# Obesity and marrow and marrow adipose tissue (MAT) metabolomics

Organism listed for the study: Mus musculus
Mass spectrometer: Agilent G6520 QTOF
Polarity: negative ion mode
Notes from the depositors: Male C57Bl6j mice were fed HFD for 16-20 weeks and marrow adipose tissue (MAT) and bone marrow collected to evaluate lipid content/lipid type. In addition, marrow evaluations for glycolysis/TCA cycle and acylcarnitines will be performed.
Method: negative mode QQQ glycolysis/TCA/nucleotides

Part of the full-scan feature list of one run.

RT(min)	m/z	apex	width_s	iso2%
32.41	294.889	5.6e2	30	-
32.43	311.908	5.5e2	10	-
32.43	180.992	4.0e2	7	-
32.44	272.886	8.0e2	29	-
32.44	257.927	6.9e2	8	-
32.44	291.094	3.9e2	12	-
32.46	486.249	4.3e2	33	-
32.46	402.995	3.8e2	16	-
32.48	503.276	5.5e2	15	-
32.48	253.016	4.0e2	12	-
32.51	352.859	6.8e2	9	-
32.51	274.051	6.6e2	10	-
32.54	261.056	5.2e2	8	-
32.58	311.169	6.6e2	14	-
32.58	412.826	3.8e2	6	-
32.59	227.202	6.7e2	12	-
32.59	270.899	6.2e2	34	-
32.59	515.278	5.1e2	7	-
32.59	241.219	4.4e2	19	-
32.61	311.910	5.9e2	11	-
32.63	337.902	4.1e2	22	-
32.64	290.906	6.2e2	52	-
32.68	230.987	6.9e2	23	-
32.68	311.904	6.9e2	25	-
32.69	330.978	4.5e2	18	-
32.69	488.282	4.3e2	10	-
32.71	329.089	3.9e2	9	-
32.73	311.174	6.2e2	11	-
32.73	293.178	4.4e2	10	-
32.73	180.989	4.3e2	17	-
32.74	171.140	4.2e2	4	-
32.78	489.282	8.2e2	31	-
32.78	294.890	5.1e2	26	-
32.79	270.902	6.5e2	16	-
32.79	529.295	6.1e2	8	-
32.79	130.993	6.1e2	26	-
32.81	350.864	4.1e2	8	-
32.81	259.922	3.9e2	18	-
32.83	282.254	4.8e2	21	-
32.84	199.805	7.0e2	22	-
32.84	241.217	4.5e2	21	-
32.84	486.256	4.4e2	27	-
32.84	472.244	3.8e2	13	-
32.88	209.934	7.5e2	25	-
32.88	274.053	7.3e2	46	-
32.88	173.957	4.7e2	9	-
32.88	501.261	4.6e2	20	-
32.88	442.868	4.3e2	41	-
32.89	461.270	9.0e2	82	-
32.89	348.875	6.1e2	34	-
32.89	472.253	4.6e2	13	-
32.89	501.270	4.5e2	18	-
32.89	356.994	3.8e2	21	-
32.91	311.908	7.2e2	15	-
32.92	470.256	5.3e2	10	-
32.92	488.284	4.1e2	15	-
32.94	173.960	6.4e2	24	-
32.94	180.992	4.1e2	9	-
32.96	585.344	4.8e2	25	-
32.96	332.920	3.7e2	4	-
32.97	168.992	5.8e2	6	-
32.97	388.135	5.0e2	13	-
33.01	380.977	6.4e2	42	-
33.01	136.891	5.4e2	21	-
33.01	330.976	4.6e2	11	-
33.01	502.261	4.3e2	24	-
33.01	180.988	3.8e2	9	-
33.02	430.972	4.7e2	8	-
33.02	326.023	4.6e2	6	-
33.02	211.933	4.4e2	7	-
33.02	309.102	4.0e2	20	-
33.04	489.278	6.9e2	33	-
33.04	250.981	4.4e2	8	-
33.06	270.897	7.5e2	16	-
33.06	164.835	5.7e2	23	-
33.06	330.926	4.9e2	11	-
33.06	130.088	4.6e2	12	-
33.07	311.906	7.1e2	45	-
33.07	265.148	5.5e2	9	-
33.07	294.888	4.6e2	9	-
33.07	463.269	4.3e2	11	-
33.09	195.810	8.9e2	35	-
33.11	253.218	7.5e2	50	-
33.11	470.260	5.1e2	6	-
33.12	227.202	5.5e2	32	-
33.12	230.987	4.2e2	10	-
33.12	515.285	3.9e2	23	-
33.14	503.277	5.7e2	45	-
33.14	337.900	4.6e2	32	-
33.16	290.904	5.6e2	8	-
33.21	194.907	7.8e2	44	-
33.21	241.215	5.1e2	35	-
33.22	153.870	4.7e2	6	-
33.22	172.835	4.2e2	13	-
33.22	402.995	4.0e2	31	-
33.24	272.885	7.2e2	39	-
33.26	314.907	5.5e2	40	-
33.26	253.020	4.5e2	14	-
33.27	339.035	7.7e2	80	-
33.27	329.097	4.1e2	6	-
33.29	208.071	4.1e2	15	-
33.31	293.892	6.1e2	14	-
33.31	274.053	5.7e2	15	-
33.32	119.033	6.0e2	37	-
33.34	173.959	4.9e2	19	-
33.36	257.930	6.1e2	54	-
33.36	503.271	5.9e2	9	-
33.39	270.900	6.4e2	15	-
33.39	227.204	6.3e2	8	-
33.39	198.955	5.1e2	21	-
33.42	136.892	6.7e2	25	-
33.44	248.043	5.9e2	25	-
33.46	352.858	5.0e2	9	-
33.47	330.921	8.9e2	34	-
33.47	194.905	8.7e2	9	-
33.49	174.955	7.6e2	65	-
33.49	290.909	5.5e2	10	-
33.49	282.250	4.5e2	9	-
33.51	380.977	5.5e2	9	-
33.51	270.903	4.3e2	9	-
33.52	345.092	6.5e2	74	-
33.52	503.278	6.0e2	24	-
33.52	486.254	4.3e2	11	-
33.54	501.265	5.5e2	27	-
33.54	515.280	4.4e2	26	-
33.55	352.863	5.9e2	8	-
33.55	248.047	4.9e2	14	-
33.57	337.898	5.5e2	11	-
33.57	270.899	5.3e2	7	-
33.59	290.906	7.1e2	40	-
33.59	227.201	4.7e2	13	-
33.59	259.923	3.8e2	19	-
33.60	276.933	4.6e2	7	-
33.65	289.909	6.5e2	5	-
33.65	293.894	5.4e2	25	-
33.65	294.890	5.0e2	20	-
33.65	269.253	3.8e2	15	-
33.67	489.276	6.6e2	40	-
33.67	348.874	5.0e2	21	-
33.67	265.148	4.8e2	29	-
33.70	289.913	6.4e2	7	-
33.70	330.977	4.2e2	17	-
33.70	285.101	4.1e2	18	-
33.72	199.805	7.3e2	45	-
33.72	261.058	6.6e2	66	-
33.72	270.897	5.6e2	4	-
33.72	486.256	4.2e2	11	-
33.72	153.869	3.8e2	8	-
33.74	272.884	8.7e2	16	-
33.74	515.282	4.2e2	9	-
33.74	313.906	4.1e2	7	-
33.74	274.051	4.1e2	12	-
33.75	339.041	7.3e2	7	-
33.75	314.908	5.3e2	17	-
33.75	474.841	4.1e2	11	-
33.75	338.897	3.8e2	8	-
33.77	293.890	4.4e2	13	-
33.79	248.044	6.9e2	10	-
33.79	329.093	6.6e2	12	-
33.79	365.889	6.1e2	75	-
33.79	352.860	5.9e2	15	-
33.80	585.343	5.5e2	23	-
33.80	290.910	4.8e2	7	-
33.80	270.901	4.6e2	6	-
33.82	356.994	4.3e2	41	-
33.84	470.257	5.3e2	15	-
33.84	110.999	4.2e2	18	-
33.85	332.919	5.7e2	29	-
33.85	311.169	5.4e2	12	-
33.85	241.218	4.0e2	19	-
33.85	402.994	3.9e2	19	-
33.87	272.886	9.1e2	51	-
33.87	253.218	7.0e2	36	-
33.87	380.976	5.0e2	15	-
33.87	212.931	4.3e2	8	-
33.89	345.090	6.6e2	25	-
33.89	198.955	5.0e2	26	-
33.89	253.018	4.5e2	6	-
33.89	472.244	3.8e2	13	-
33.92	339.034	6.5e2	18	-
33.94	461.267	5.6e2	15	-
33.99	282.252	6.3e2	48	-
33.99	253.214	5.8e2	4	-
33.99	442.864	4.7e2	9	-
33.99	348.877	4.4e2	14	-
34.00	171.138	4.8e2	37	-
34.04	257.931	7.0e2	38	-
34.04	274.051	6.3e2	17	-
34.07	174.956	7.6e2	17	-
34.09	248.043	7.1e2	7	-
34.09	352.857	6.1e2	13	-
34.09	230.987	4.0e2	29	-
34.10	153.869	4.1e2	18	-
34.12	325.184	8.4e2	24	-
34.12	209.935	7.2e2	59	-
34.12	330.922	6.6e2	29	-
34.12	461.271	6.5e2	29	-
34.12	367.885	4.2e2	7	-
34.14	253.217	6.6e2	11	-
34.14	501.267	4.6e2	32	-
